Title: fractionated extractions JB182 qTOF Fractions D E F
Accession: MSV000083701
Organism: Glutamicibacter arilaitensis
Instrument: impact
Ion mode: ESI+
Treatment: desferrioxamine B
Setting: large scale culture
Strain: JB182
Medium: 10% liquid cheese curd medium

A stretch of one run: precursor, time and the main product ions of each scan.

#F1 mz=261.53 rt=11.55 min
243.15 [1.000];
241.00 [0.328];
230.96 [0.208];
230.14 [0.134];
244.05 [0.130];
203.07 [0.112];
259.89 [0.108];
211.36 [0.098];
242.14 [0.091];
200.66 [0.090];
250.30 [0.087];
229.02 [0.055];
232.22 [0.036];
245.12 [0.036];
214.84 [0.035];
217.24 [0.026];
201.20 [0.021]

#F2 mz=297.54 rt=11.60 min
279.17 [1.000];
277.17 [0.728];
280.20 [0.135];
261.25 [0.128];
278.16 [0.091];
279.46 [0.076];
249.25 [0.044];
243.21 [0.044];
221.16 [0.042];
244.16 [0.038];
259.24 [0.026];
201.13 [0.024]

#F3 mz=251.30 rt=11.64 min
233.13 [1.000];
215.14 [0.848];
231.09 [0.774];
216.19 [0.174];
205.26 [0.099];
209.08 [0.082];
203.09 [0.080];
234.09 [0.076];
213.17 [0.075];
232.05 [0.072];
215.55 [0.029];
213.81 [0.025];
237.98 [0.021];
208.20 [0.021]

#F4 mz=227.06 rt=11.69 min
209.11 [1.000];
206.97 [0.169];
226.98 [0.081];
207.89 [0.063];
210.12 [0.054];
214.92 [0.044]

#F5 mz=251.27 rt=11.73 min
233.14 [1.000];
215.14 [0.923];
231.08 [0.553];
216.07 [0.130];
234.02 [0.095];
205.13 [0.087];
213.06 [0.083];
232.18 [0.081];
214.00 [0.048];
207.19 [0.044];
239.06 [0.030];
203.25 [0.022];
229.82 [0.021];
224.08 [0.021]

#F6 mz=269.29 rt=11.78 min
251.17 [1.000];
237.13 [0.211];
233.20 [0.138];
215.18 [0.102];
205.12 [0.069];
249.12 [0.067];
252.18 [0.062];
223.15 [0.058];
250.13 [0.054];
256.25 [0.046];
209.06 [0.045];
251.53 [0.020]

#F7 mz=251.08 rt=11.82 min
233.11 [1.000];
215.12 [0.639];
231.21 [0.254];
232.11 [0.174];
205.20 [0.100];
234.04 [0.096];
213.09 [0.077];
219.16 [0.073];
224.00 [0.063];
234.94 [0.043];
203.03 [0.037];
240.25 [0.029];
239.05 [0.029];
209.29 [0.024]

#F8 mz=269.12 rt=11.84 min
237.07 [1.000];
251.14 [0.810];
233.02 [0.273];
249.10 [0.250];
238.05 [0.242];
208.95 [0.237];
252.15 [0.146];
255.17 [0.123];
256.24 [0.100];
215.07 [0.083];
205.11 [0.078];
210.05 [0.070];
231.06 [0.057];
256.97 [0.048];
226.03 [0.044];
235.06 [0.043];
213.05 [0.036];
210.97 [0.032]

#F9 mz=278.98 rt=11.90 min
219.05 [1.000];
201.00 [0.501];
231.02 [0.373];
259.12 [0.348];
217.24 [0.253];
243.16 [0.250];
261.04 [0.235];
235.12 [0.153];
220.07 [0.153];
241.17 [0.134];
203.12 [0.127];
202.11 [0.116];
233.12 [0.101];
259.99 [0.070];
215.07 [0.065];
251.10 [0.061];
266.92 [0.059];
267.90 [0.054]

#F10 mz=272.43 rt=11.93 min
254.14 [1.000];
226.13 [0.688];
238.06 [0.102];
253.10 [0.069];
255.04 [0.056];
252.11 [0.050];
235.28 [0.043];
227.21 [0.037];
259.04 [0.033];
209.06 [0.027];
224.22 [0.027];
255.99 [0.021];
237.01 [0.020]

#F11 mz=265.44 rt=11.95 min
247.09 [1.000];
246.10 [0.552];
245.02 [0.531];
248.05 [0.290];
249.80 [0.276];
207.99 [0.251];
253.98 [0.242];
233.23 [0.227];
203.05 [0.223];
208.99 [0.217];
251.90 [0.208];
251.03 [0.197];
210.03 [0.189];
248.98 [0.183];
218.99 [0.154];
207.15 [0.143];
220.16 [0.137];
245.42 [0.120]

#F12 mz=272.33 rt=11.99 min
226.10 [1.000];
254.16 [0.946];
255.22 [0.281];
227.19 [0.132];
237.06 [0.109];
240.14 [0.100];
253.01 [0.094];
200.96 [0.052];
211.04 [0.046];
237.83 [0.038];
215.22 [0.036];
269.23 [0.032];
272.25 [0.032];
214.12 [0.029];
218.26 [0.026];
242.17 [0.026];
259.16 [0.026];
205.12 [0.025]

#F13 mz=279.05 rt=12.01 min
219.03 [1.000];
259.16 [0.333];
261.16 [0.308];
241.13 [0.236];
207.17 [0.143];
231.13 [0.128];
223.18 [0.116];
201.05 [0.102];
234.97 [0.096];
275.45 [0.080];
263.22 [0.066];
221.12 [0.055];
243.12 [0.055];
217.19 [0.048];
201.96 [0.046];
220.00 [0.042];
241.99 [0.034];
248.99 [0.034]

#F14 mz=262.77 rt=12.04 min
242.99 [1.000];
205.05 [0.809];
243.95 [0.427];
242.16 [0.366];
244.92 [0.331];
203.00 [0.304];
233.09 [0.197];
236.06 [0.192];
235.12 [0.173];
225.05 [0.099];
243.33 [0.098];
248.32 [0.097];
245.17 [0.085];
204.04 [0.077];
227.01 [0.077];
217.00 [0.073];
207.17 [0.052];
202.20 [0.025]

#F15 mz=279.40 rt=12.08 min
219.03 [1.000];
263.12 [0.576];
259.12 [0.375];
200.99 [0.359];
261.12 [0.153];
241.10 [0.147];
235.10 [0.130];
249.14 [0.111];
231.10 [0.102];
220.02 [0.079];
217.14 [0.078];
243.92 [0.077];
264.05 [0.072];
262.50 [0.066];
233.17 [0.064];
207.18 [0.063];
221.16 [0.059];
205.04 [0.058]

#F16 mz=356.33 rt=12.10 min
338.20 [1.000];
209.07 [0.366];
310.25 [0.223];
339.16 [0.078];
311.26 [0.061];
313.23 [0.059];
296.28 [0.048];
328.07 [0.041];
331.08 [0.034];
330.43 [0.031];
335.26 [0.030];
292.85 [0.025];
275.12 [0.024];
352.56 [0.022]

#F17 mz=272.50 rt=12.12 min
254.18 [1.000];
252.06 [0.704];
253.10 [0.398];
256.09 [0.315];
255.07 [0.284];
234.63 [0.229];
238.11 [0.224];
226.08 [0.171];
270.21 [0.143];
202.22 [0.130];
213.16 [0.123];
270.82 [0.121];
228.92 [0.107];
249.26 [0.085];
272.76 [0.079];
257.15 [0.073];
204.03 [0.061];
217.13 [0.060]

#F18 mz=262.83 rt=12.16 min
245.13 [1.000];
243.08 [0.729];
263.14 [0.228];
226.98 [0.206];
244.02 [0.204];
203.07 [0.156];
261.06 [0.148];
248.52 [0.123];
207.16 [0.118];
246.03 [0.101];
227.92 [0.100];
204.96 [0.094];
225.18 [0.094];
215.99 [0.087];
201.05 [0.083];
217.15 [0.077];
235.15 [0.063];
259.55 [0.061]

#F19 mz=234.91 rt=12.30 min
217.06 [1.000];
215.06 [0.886];
218.27 [0.135];
204.97 [0.135];
224.90 [0.127];
223.13 [0.105];
217.42 [0.099];
207.13 [0.088];
206.05 [0.035];
218.96 [0.029]

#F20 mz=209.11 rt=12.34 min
208.12 [1.000]

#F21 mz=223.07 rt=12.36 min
205.08 [1.000];
203.07 [0.369];
204.05 [0.221];
206.08 [0.164];
208.97 [0.096];
205.55 [0.065];
200.92 [0.036];
207.06 [0.025];
213.10 [0.023]

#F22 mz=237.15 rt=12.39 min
217.11 [1.000];
219.09 [0.611];
209.03 [0.525];
218.14 [0.232];
210.06 [0.148];
223.09 [0.147];
201.00 [0.114];
215.03 [0.107];
220.16 [0.072];
219.51 [0.072];
203.22 [0.071];
227.22 [0.055];
224.04 [0.052];
220.87 [0.044];
226.24 [0.028];
207.01 [0.026];
213.86 [0.023];
224.82 [0.022]

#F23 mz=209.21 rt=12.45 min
204.50 [1.000]

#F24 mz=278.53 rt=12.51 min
218.96 [1.000];
231.15 [0.725];
249.14 [0.673];
203.19 [0.497];
201.07 [0.391];
213.13 [0.351];
221.14 [0.253];
259.12 [0.251];
261.18 [0.234];
235.15 [0.212];
233.18 [0.210];
204.16 [0.193];
205.10 [0.190];
264.99 [0.184];
241.12 [0.161];
259.98 [0.107];
266.26 [0.102];
243.11 [0.097]

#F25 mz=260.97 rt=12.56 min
243.03 [1.000];
241.08 [0.682];
250.00 [0.487];
248.33 [0.461];
232.02 [0.333];
216.66 [0.307];
244.33 [0.284];
233.12 [0.220];
223.95 [0.198];
216.04 [0.196];
221.06 [0.185];
218.35 [0.177];
239.07 [0.167];
228.03 [0.127];
242.16 [0.120];
215.29 [0.115];
217.12 [0.109];
203.11 [0.103]

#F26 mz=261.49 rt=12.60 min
242.10 [1.000];
224.92 [0.891];
203.01 [0.535];
250.98 [0.505];
201.08 [0.502];
241.08 [0.488];
248.36 [0.441];
224.05 [0.247];
216.99 [0.212];
244.15 [0.204];
259.10 [0.199];
259.82 [0.182];
232.12 [0.180];
214.92 [0.136];
261.52 [0.128];
229.02 [0.127];
249.49 [0.127];
256.81 [0.112]

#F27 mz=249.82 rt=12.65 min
231.07 [1.000];
233.14 [0.321];
215.12 [0.252];
208.47 [0.183];
213.09 [0.161];
209.00 [0.081];
247.88 [0.077];
203.06 [0.062];
243.15 [0.054];
232.11 [0.045];
229.90 [0.039];
202.12 [0.029];
220.02 [0.029];
222.95 [0.026];
221.05 [0.023];
214.22 [0.021]

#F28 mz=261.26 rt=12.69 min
203.11 [1.000];
241.73 [0.828];
241.03 [0.748];
243.13 [0.476];
225.25 [0.303];
222.85 [0.261];
201.08 [0.228];
244.77 [0.201];
231.16 [0.179];
247.96 [0.173];
233.11 [0.153];
204.97 [0.144];
219.31 [0.139];
235.03 [0.134];
217.92 [0.132];
217.02 [0.114];
249.92 [0.109];
229.94 [0.106]

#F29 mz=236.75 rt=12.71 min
217.17 [1.000];
209.00 [0.323];
218.15 [0.302];
219.02 [0.235];
224.72 [0.048];
201.05 [0.045];
234.86 [0.022]

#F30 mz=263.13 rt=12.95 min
245.13 [1.000];
243.08 [0.166];
203.15 [0.111];
205.10 [0.054];
261.16 [0.054];
204.04 [0.042];
218.03 [0.034];
227.11 [0.029];
219.28 [0.029]

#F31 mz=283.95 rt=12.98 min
269.16 [1.000];
264.20 [0.693];
245.25 [0.671];
263.14 [0.610];
238.17 [0.390];
246.15 [0.377];
265.23 [0.342];
247.18 [0.337];
266.21 [0.256];
222.16 [0.251];
270.16 [0.216];
205.08 [0.207];
221.06 [0.191];
207.01 [0.077];
254.13 [0.069];
239.02 [0.059];
225.13 [0.059];
210.91 [0.049]

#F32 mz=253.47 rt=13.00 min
235.23 [1.000];
233.13 [0.417];
215.13 [0.326];
217.13 [0.179];
225.04 [0.168];
236.20 [0.163];
236.93 [0.149];
207.20 [0.116];
216.29 [0.096];
234.08 [0.083];
205.06 [0.072];
224.02 [0.044];
212.97 [0.042];
221.14 [0.042];
237.92 [0.036];
240.96 [0.033];
211.08 [0.029];
233.49 [0.028]

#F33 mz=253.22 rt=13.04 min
235.08 [1.000];
233.13 [0.507];
217.13 [0.358];
224.04 [0.262];
205.02 [0.160];
215.11 [0.157];
216.12 [0.118];
247.31 [0.103];
205.96 [0.095];
236.13 [0.092];
223.37 [0.062];
240.89 [0.061];
207.27 [0.059];
234.25 [0.056];
218.96 [0.053];
240.24 [0.042];
250.94 [0.038];
236.86 [0.032]

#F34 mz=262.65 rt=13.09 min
245.17 [1.000];
243.17 [0.771];
220.04 [0.237];
209.92 [0.214];
217.18 [0.211];
218.22 [0.206];
225.21 [0.203];
248.73 [0.186];
227.25 [0.173];
244.06 [0.157];
233.12 [0.152];
236.22 [0.120];
248.16 [0.107];
249.25 [0.091];
204.04 [0.077];
262.92 [0.074];
206.90 [0.030];
259.70 [0.025]

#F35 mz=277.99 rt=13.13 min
259.15 [1.000];
218.97 [0.875];
241.14 [0.583];
257.10 [0.444];
221.14 [0.335];
235.04 [0.333];
217.18 [0.259];
231.11 [0.252];
261.15 [0.162];
203.13 [0.134];
201.20 [0.130];
260.22 [0.123];
277.95 [0.111];
206.79 [0.109];
213.06 [0.096];
242.23 [0.089];
258.25 [0.075];
242.85 [0.073]

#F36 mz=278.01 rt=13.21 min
259.17 [1.000];
241.18 [0.491];
231.16 [0.461];
276.10 [0.442];
219.02 [0.269];
221.15 [0.254];
207.10 [0.242];
217.15 [0.210];
260.20 [0.182];
235.16 [0.172];
257.15 [0.159];
213.15 [0.102];
203.08 [0.094];
215.10 [0.075];
277.98 [0.058];
233.18 [0.058];
249.12 [0.049];
253.17 [0.048]

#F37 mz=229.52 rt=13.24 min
209.08 [1.000];
212.06 [0.927];
210.96 [0.862];
201.08 [0.623];
213.28 [0.551];
210.05 [0.362];
200.04 [0.237];
206.92 [0.104]

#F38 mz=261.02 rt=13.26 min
241.10 [1.000];
228.81 [0.229];
203.08 [0.214];
243.05 [0.213];
241.34 [0.111];
242.06 [0.103];
244.03 [0.085];
245.26 [0.082];
213.09 [0.069];
204.22 [0.061];
214.89 [0.055];
229.15 [0.045];
229.99 [0.037];
217.06 [0.035];
231.11 [0.033]

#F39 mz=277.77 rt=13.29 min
259.12 [1.000];
241.14 [0.542];
203.10 [0.391];
219.08 [0.324];
207.18 [0.253];
221.04 [0.203];
217.15 [0.161];
231.14 [0.159];
235.11 [0.130];
260.21 [0.112];
218.16 [0.104];
276.07 [0.104];
233.12 [0.103];
213.14 [0.096];
232.10 [0.088];
229.08 [0.085];
200.97 [0.074];
236.23 [0.073]

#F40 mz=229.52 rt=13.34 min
211.10 [1.000];
212.10 [0.482];
208.97 [0.433];
212.96 [0.142];
201.15 [0.141];
210.05 [0.119];
203.03 [0.103];
209.31 [0.048]

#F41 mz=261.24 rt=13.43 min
241.18 [1.000];
244.09 [0.563];
242.06 [0.448];
230.86 [0.376];
223.06 [0.308];
232.12 [0.287];
205.05 [0.260];
242.94 [0.199];
201.06 [0.170];
217.82 [0.166];
202.00 [0.130];
219.02 [0.124];
217.19 [0.121];
215.94 [0.093];
259.12 [0.064];
215.15 [0.062];
230.14 [0.045];
257.04 [0.037]

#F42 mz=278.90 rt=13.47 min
218.96 [1.000];
200.99 [0.549];
259.16 [0.506];
261.05 [0.320];
267.99 [0.303];
243.10 [0.296];
276.98 [0.284];
276.10 [0.281];
221.21 [0.269];
220.10 [0.203];
241.16 [0.178];
260.10 [0.162];
236.26 [0.123];
279.25 [0.115];
203.05 [0.104];
217.06 [0.095];
205.05 [0.092];
242.16 [0.084]

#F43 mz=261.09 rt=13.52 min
200.97 [1.000];
241.07 [0.736];
242.06 [0.358];
219.97 [0.299];
233.22 [0.246];
245.18 [0.198];
260.86 [0.188];
243.09 [0.156];
215.13 [0.156];
259.16 [0.141];
212.89 [0.140];
249.13 [0.132];
217.12 [0.124];
244.12 [0.120];
229.82 [0.118];
219.12 [0.092];
205.02 [0.068];
203.03 [0.060]

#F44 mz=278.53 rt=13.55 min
259.16 [1.000];
241.10 [0.921];
219.01 [0.565];
221.12 [0.361];
276.03 [0.332];
235.18 [0.325];
207.06 [0.276];
242.15 [0.202];
260.07 [0.178];
231.13 [0.163];
232.13 [0.162];
201.13 [0.152];
261.21 [0.144];
220.01 [0.135];
243.13 [0.096];
203.01 [0.095];
217.20 [0.093];
258.11 [0.090]

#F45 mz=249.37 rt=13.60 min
231.14 [1.000];
213.03 [0.495];
229.04 [0.411];
203.22 [0.335];
247.09 [0.178];
245.76 [0.096];
229.99 [0.090];
201.26 [0.056];
220.07 [0.053];
206.22 [0.049];
247.56 [0.046];
220.73 [0.041];
232.07 [0.039];
219.13 [0.038];
238.82 [0.035];
207.13 [0.026];
249.42 [0.026];
211.14 [0.022]

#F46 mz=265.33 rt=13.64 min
245.15 [1.000];
247.12 [0.491];
223.15 [0.207];
229.07 [0.179];
243.21 [0.176];
251.75 [0.173];
202.75 [0.151];
200.15 [0.147];
204.99 [0.146];
209.13 [0.141];
216.02 [0.128];
248.91 [0.117];
208.04 [0.110];
224.12 [0.102];
262.39 [0.100];
253.93 [0.094];
206.94 [0.090];
219.15 [0.085]

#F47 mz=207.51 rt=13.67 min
205.72 [1.000];
202.42 [0.166]

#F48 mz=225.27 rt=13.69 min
207.13 [1.000];
208.14 [0.172];
205.07 [0.104];
210.92 [0.038]

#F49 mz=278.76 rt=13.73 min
259.10 [1.000];
219.05 [0.821];
261.26 [0.458];
241.21 [0.371];
221.07 [0.356];
207.10 [0.167];
235.07 [0.165];
217.22 [0.140];
278.84 [0.125];
215.11 [0.124];
275.94 [0.110];
213.21 [0.106];
260.09 [0.083];
258.27 [0.077];
249.16 [0.070];
201.16 [0.062];
219.97 [0.060];
202.14 [0.055]

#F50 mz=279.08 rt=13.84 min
219.02 [1.000];
259.21 [0.814];
201.05 [0.483];
221.12 [0.459];
261.18 [0.344];
275.96 [0.220];
241.12 [0.217];
237.11 [0.135];
256.97 [0.133];
260.23 [0.129];
267.98 [0.126];
238.25 [0.120];
212.97 [0.110];
279.06 [0.108];
249.18 [0.100];
235.02 [0.089];
264.76 [0.088];
219.45 [0.081]

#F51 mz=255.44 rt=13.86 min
237.13 [1.000];
235.12 [0.956];
219.20 [0.533];
236.16 [0.286];
220.23 [0.217];
221.25 [0.154];
217.18 [0.132];
240.02 [0.121];
238.66 [0.103];
243.52 [0.102];
253.75 [0.089];
252.88 [0.085];
201.06 [0.075];
255.28 [0.072];
202.12 [0.056];
219.48 [0.049];
200.05 [0.046];
208.14 [0.045]

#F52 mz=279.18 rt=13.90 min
219.01 [1.000];
220.89 [0.505];
201.08 [0.451];
259.14 [0.383];
261.21 [0.351];
241.10 [0.136];
276.16 [0.123];
248.94 [0.094];
277.11 [0.090];
236.13 [0.090];
243.10 [0.088];
201.41 [0.074];
220.02 [0.073];
268.21 [0.068];
207.04 [0.064];
266.20 [0.063];
271.22 [0.058];
265.16 [0.055]

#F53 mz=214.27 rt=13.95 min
201.04 [1.000];
203.32 [0.509];
214.23 [0.132];
201.94 [0.111];
208.20 [0.057]

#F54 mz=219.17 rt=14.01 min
201.10 [1.000];
206.97 [0.545];
201.88 [0.348];
203.13 [0.244];
200.26 [0.207]

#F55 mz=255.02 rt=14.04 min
237.18 [1.000];
235.13 [0.478];
219.09 [0.395];
236.09 [0.112];
218.08 [0.106];
238.01 [0.053];
217.32 [0.049];
206.99 [0.037];
209.30 [0.033];
253.13 [0.033];
213.05 [0.032];
252.32 [0.030];
219.37 [0.028];
211.96 [0.025];
214.97 [0.021]

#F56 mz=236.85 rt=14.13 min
219.14 [1.000];
209.06 [0.216];
217.08 [0.104];
201.04 [0.050];
223.03 [0.021]

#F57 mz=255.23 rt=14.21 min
237.13 [1.000];
219.14 [0.535];
235.11 [0.253];
217.16 [0.065];
236.22 [0.061];
238.10 [0.040];
233.89 [0.023]

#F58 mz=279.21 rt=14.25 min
219.03 [1.000];
261.28 [0.839];
259.06 [0.597];
201.05 [0.369];
243.11 [0.312];
223.09 [0.184];
221.28 [0.181];
203.05 [0.151];
209.04 [0.129];
276.05 [0.120];
244.25 [0.110];
279.12 [0.107];
241.11 [0.098];
268.12 [0.096];
206.92 [0.093];
205.17 [0.085];
277.23 [0.079];
219.46 [0.050]

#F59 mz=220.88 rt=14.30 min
203.00 [1.000];
200.06 [0.220];
201.06 [0.105];
210.95 [0.059];
202.16 [0.059];
219.05 [0.046];
208.95 [0.040];
203.93 [0.027]

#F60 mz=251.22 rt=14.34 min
233.12 [1.000];
231.14 [0.527];
205.18 [0.180];
215.14 [0.158];
240.55 [0.090];
203.31 [0.083];
237.14 [0.068];
207.19 [0.063];
222.06 [0.042];
216.13 [0.040];
239.63 [0.034];
234.05 [0.032];
223.21 [0.031];
212.94 [0.026];
234.92 [0.025]

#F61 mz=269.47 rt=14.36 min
251.15 [1.000];
237.08 [0.245];
249.22 [0.168];
233.13 [0.150];
252.11 [0.095];
211.04 [0.092];
207.04 [0.077];
209.16 [0.053];
215.12 [0.041];
238.07 [0.029];
265.16 [0.029];
258.07 [0.028];
250.24 [0.028];
208.14 [0.026];
223.14 [0.025]

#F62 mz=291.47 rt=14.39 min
273.20 [1.000];
273.95 [0.508];
275.20 [0.326];
272.28 [0.315];
231.32 [0.293];
233.07 [0.279];
267.06 [0.179];
281.16 [0.167];
271.21 [0.164];
291.10 [0.161];
213.12 [0.156];
227.88 [0.154];
276.24 [0.135];
280.12 [0.122];
245.56 [0.118];
284.97 [0.106];
234.95 [0.098];
269.35 [0.096]

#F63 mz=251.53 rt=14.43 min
233.11 [1.000];
231.14 [0.260];
213.13 [0.146];
214.95 [0.131];
234.02 [0.094];
204.96 [0.088];
202.99 [0.072];
240.16 [0.069];
235.03 [0.065];
208.23 [0.059];
251.82 [0.057];
221.22 [0.049];
206.93 [0.046];
234.35 [0.032];
212.02 [0.030];
232.24 [0.021]

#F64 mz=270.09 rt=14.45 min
237.07 [1.000];
251.10 [0.555];
238.11 [0.312];
233.14 [0.237];
258.07 [0.171];
252.08 [0.158];
221.15 [0.155];
209.06 [0.152];
257.03 [0.147];
211.02 [0.136];
207.16 [0.126];
247.54 [0.113];
212.04 [0.110];
249.87 [0.107];
234.81 [0.086];
236.03 [0.059];
241.15 [0.058];
224.03 [0.057]

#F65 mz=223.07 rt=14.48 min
203.03 [1.000];
205.11 [0.417];
204.04 [0.271];
207.00 [0.128];
204.45 [0.078];
211.02 [0.052];
206.12 [0.045];
207.41 [0.030]

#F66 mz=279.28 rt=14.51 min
219.03 [1.000];
261.16 [0.543];
243.14 [0.443];
223.13 [0.286];
209.12 [0.259];
201.14 [0.164];
259.10 [0.150];
249.31 [0.135];
241.12 [0.130];
235.13 [0.119];
262.26 [0.119];
215.01 [0.113];
205.15 [0.098];
233.15 [0.097];
221.10 [0.088];
237.17 [0.074];
276.15 [0.072];
244.26 [0.054]

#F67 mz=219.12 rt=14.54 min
201.12 [1.000];
206.95 [0.152];
200.11 [0.062];
208.94 [0.034];
205.74 [0.030]

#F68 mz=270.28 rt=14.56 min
237.06 [1.000];
251.12 [0.884];
253.02 [0.366];
257.15 [0.276];
208.98 [0.213];
241.05 [0.148];
249.99 [0.145];
251.62 [0.126];
207.08 [0.111];
203.77 [0.095];
227.25 [0.085];
225.07 [0.081];
238.97 [0.071];
229.12 [0.071];
255.17 [0.071];
205.04 [0.069];
252.14 [0.068];
234.02 [0.060]

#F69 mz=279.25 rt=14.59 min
261.20 [1.000];
243.13 [0.431];
219.06 [0.262];
223.24 [0.216];
259.24 [0.174];
237.14 [0.155];
201.03 [0.133];
205.08 [0.123];
221.05 [0.111];
262.37 [0.096];
241.09 [0.085];
209.03 [0.084];
210.05 [0.072];
277.21 [0.068];
207.11 [0.066];
201.58 [0.062];
203.11 [0.048];
211.16 [0.039]

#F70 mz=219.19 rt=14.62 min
200.96 [1.000];
200.14 [0.368];
202.07 [0.162];
203.10 [0.136];
206.87 [0.071]

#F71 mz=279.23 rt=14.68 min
261.17 [1.000];
259.18 [0.655];
219.05 [0.542];
243.22 [0.394];
223.06 [0.228];
219.85 [0.173];
241.14 [0.153];
205.08 [0.144];
209.16 [0.143];
262.22 [0.109];
260.06 [0.099];
201.02 [0.097];
235.29 [0.070];
221.00 [0.066];
236.87 [0.052];
200.32 [0.051];
242.36 [0.050];
264.12 [0.049]

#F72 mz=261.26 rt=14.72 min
243.16 [1.000];
241.13 [0.384];
202.97 [0.180];
223.13 [0.102];
200.63 [0.056];
250.98 [0.045];
213.06 [0.037];
223.85 [0.037];
260.96 [0.028];
201.07 [0.021];
231.22 [0.021]

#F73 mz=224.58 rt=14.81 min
205.06 [1.000];
206.97 [0.349];
206.10 [0.186];
209.11 [0.044];
212.78 [0.035];
211.14 [0.025];
212.14 [0.021]

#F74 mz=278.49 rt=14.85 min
259.15 [1.000];
219.02 [0.271];
241.17 [0.250];
261.21 [0.248];
260.16 [0.245];
243.14 [0.176];
233.18 [0.171];
231.17 [0.134];
200.99 [0.122];
220.01 [0.100];
258.07 [0.079];
223.05 [0.060];
209.08 [0.057];
221.05 [0.052];
247.06 [0.052];
278.12 [0.049];
203.23 [0.045];
276.10 [0.045]
